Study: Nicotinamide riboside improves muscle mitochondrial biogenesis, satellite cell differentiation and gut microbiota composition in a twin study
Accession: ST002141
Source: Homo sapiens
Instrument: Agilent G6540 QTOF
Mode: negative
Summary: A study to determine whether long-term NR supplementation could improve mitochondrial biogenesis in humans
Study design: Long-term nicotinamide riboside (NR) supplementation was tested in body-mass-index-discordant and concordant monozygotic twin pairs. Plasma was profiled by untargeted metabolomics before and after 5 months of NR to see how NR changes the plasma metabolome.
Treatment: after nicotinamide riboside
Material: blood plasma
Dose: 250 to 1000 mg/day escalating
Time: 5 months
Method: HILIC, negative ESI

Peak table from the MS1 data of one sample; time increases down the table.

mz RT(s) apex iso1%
710.996 719 9.0e2 -
849.001 719 8.5e2 -
382.998 720 1.2e3 -
937.002 720 9.6e2 -
701.004 720 1.2e3 -
641.007 720 1.1e3 -
274.989 720 9.7e2 -
223.001 720 9.5e2 -
614.997 721 1.1e3 -
448.998 721 1.0e3 -
785.001 721 1.0e3 -
316.988 721 9.3e2 -
554.995 722 1.2e3 -
436.993 722 1.2e3 -
687.005 722 9.6e2 -
746.995 722 9.5e2 -
983.007 722 9.1e2 -
238.995 722 8.8e2 -
873.013 722 8.5e2 -
424.998 722 1.3e3 -
608.999 722 1.3e3 -
725.006 722 1.1e3 -
680.996 722 1.0e3 -
446.993 722 9.5e2 -
798.995 722 9.5e2 -
320.994 722 9.2e2 -
767.006 722 8.4e2 -
370.998 723 1.2e3 -
476.997 723 1.2e3 -
665.002 723 1.1e3 -
831.000 723 9.9e2 -
662.999 723 1.3e3 -
841.005 723 1.1e3 -
528.993 723 1.1e3 -
262.993 723 1.1e3 -
405.001 723 1.0e3 -
330.992 723 9.3e2 -
913.014 723 8.7e2 -
536.999 724 1.2e3 -
569.003 724 1.1e3 -
682.992 724 1.1e3 -
863.005 724 9.4e2 -
817.006 724 9.2e2 -
965.001 724 8.4e2 -
435.000 725 1.2e3 -
588.998 725 1.2e3 -
675.000 725 1.1e3 -
791.010 725 9.3e2 -
580.999 725 1.3e3 -
442.995 725 1.2e3 -
552.994 725 1.2e3 -
865.005 725 9.7e2 -
686.998 725 9.4e2 -
767.001 726 1.1e3 -
362.998 726 9.7e2 -
352.997 726 8.4e2 -
637.001 727 1.3e3 -
550.998 727 1.2e3 -
666.996 727 1.2e3 -
941.011 727 8.7e2 -
306.998 727 1.3e3 -
272.996 727 9.2e2 -
248.996 727 8.5e2 -
722.997 727 8.4e2 -
630.999 728 1.2e3 -
618.996 728 1.1e3 -
627.000 728 9.9e2 -
713.005 728 1.2e3 -
258.998 728 1.1e3 -
721.003 728 1.1e3 -
404.998 728 1.1e3 -
236.980 728 1.0e3 -
697.002 728 1.0e3 -
476.994 728 1.0e3 -
366.992 728 1.0e3 -
494.998 728 9.7e2 -
284.994 728 9.7e2 -
288.994 728 8.3e2 -
949.007 728 8.2e2 -
878.999 728 8.2e2 -
594.999 729 1.2e3 -
312.992 729 1.2e3 -
606.993 729 1.1e3 -
282.999 729 9.2e2 -
462.997 730 1.2e3 -
613.001 730 1.0e3 -
1013.013 730 9.3e2 -
925.008 730 9.5e2 -
805.000 730 8.2e2 -
366.996 731 1.1e3 -
691.005 731 1.1e3 -
238.995 731 8.9e2 -
292.991 731 1.3e3 -
668.996 731 1.2e3 -
578.996 731 9.4e2 -
780.998 731 8.1e2 -
528.997 732 1.2e3 -
853.013 732 9.9e2 -
917.007 732 9.6e2 -
785.005 732 8.7e2 -
715.003 733 1.2e3 -
835.006 733 1.0e3 -
676.996 733 1.0e3 -
330.997 733 1.0e3 -
858.995 733 8.6e2 -
659.002 734 1.2e3 -
741.005 734 1.1e3 -
291.004 734 9.8e2 -
813.007 734 9.8e2 -
546.994 735 1.1e3 -
626.995 735 1.1e3 -
312.989 735 1.0e3 -
941.003 735 8.8e2 -
590.997 736 1.3e3 -
843.009 736 1.1e3 -
495.000 736 9.8e2 -
668.998 736 1.2e3 -
404.992 736 1.2e3 -
392.996 736 1.1e3 -
352.989 736 1.0e3 -
280.985 736 9.8e2 -
787.002 736 9.5e2 -
246.993 736 8.3e2 -
460.991 737 1.2e3 -
386.995 737 1.2e3 -
360.994 737 1.1e3 -
364.994 737 9.0e2 -
486.995 738 1.2e3 -
512.998 738 1.2e3 -
602.999 738 1.2e3 -
713.007 738 1.1e3 -
867.000 738 8.9e2 -
412.987 739 1.2e3 -
370.999 739 1.2e3 -
666.999 739 1.1e3 -
561.004 739 9.9e2 -
687.001 739 9.9e2 -
476.993 739 1.2e3 -
565.002 739 1.2e3 -
494.992 739 1.2e3 -
370.994 739 1.1e3 -
168.990 739 9.9e2 -
312.995 740 9.8e2 -
290.994 740 8.5e2 -
436.997 741 1.2e3 -
574.998 741 1.1e3 -
780.998 741 1.1e3 -
321.000 741 8.6e2 -
518.998 741 1.3e3 -
388.997 741 1.2e3 -
705.000 741 1.2e3 -
703.007 741 1.1e3 -
559.001 741 1.1e3 -
637.005 741 1.1e3 -
304.988 741 9.7e2 -
296.993 742 1.1e3 -
883.002 742 1.0e3 -
454.993 742 1.3e3 -
342.997 742 1.1e3 -
481.000 742 1.1e3 44
442.998 742 1.0e3 -
568.999 743 1.2e3 -
278.990 743 1.1e3 -
536.999 743 1.1e3 -
468.997 744 1.2e3 -
621.003 744 1.2e3 -
398.997 744 1.2e3 -
394.987 744 1.1e3 -
667.005 744 9.0e2 -
797.012 744 8.6e2 -
752.996 744 8.6e2 -
360.988 744 8.9e2 -
569.007 745 1.1e3 -
333.002 745 9.2e2 -
562.993 746 1.1e3 -
282.997 746 9.9e2 -
448.999 748 1.2e3 -
